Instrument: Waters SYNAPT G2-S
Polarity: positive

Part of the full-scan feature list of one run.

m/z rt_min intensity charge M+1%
132.103 5.71 1.8e2 - -
193.129 5.73 9.0e1 - -
100.112 5.73 1.5e2 - -
157.043 5.73 1.1e2 - -
338.969 5.74 1.1e2 - -
170.126 5.74 1.1e2 - -
142.036 5.75 1.2e2 - -
187.126 5.75 1.1e2 - -
171.149 5.77 3.2e2 - -
240.988 5.77 3.2e2 - -
84.996 5.77 1.9e2 - -
139.122 5.78 1.6e2 - -
419.584 5.78 2.7e2 - -
341.095 5.78 1.9e2 - -
427.129 5.78 1.7e2 - -
102.969 5.80 2.1e2 - -
89.060 5.80 1.9e2 - -
99.979 5.82 2.6e2 - -
164.128 5.82 1.0e2 - -
150.112 5.83 3.2e2 - -
419.579 5.83 2.1e2 - -
177.126 5.83 2.1e2 - -
305.158 5.83 3.4e2 - -
527.681 5.83 1.3e2 - -
171.151 5.87 3.4e2 - -
128.954 5.87 2.4e2 - -
136.932 5.87 1.8e2 - -
129.102 5.89 1.2e2 - -
170.130 5.90 3.2e2 - -
172.944 5.90 2.9e2 - -
158.013 5.90 2.1e2 - -
101.009 5.90 1.2e2 - -
193.132 5.91 2.6e2 - -
125.027 5.92 2.2e2 - -
517.694 5.92 1.9e2 - -
187.127 5.92 1.8e2 - -
214.955 5.92 1.7e2 - -
170.095 5.92 1.4e2 - -
126.077 5.92 1.2e2 - -
122.062 5.92 1.0e2 - -
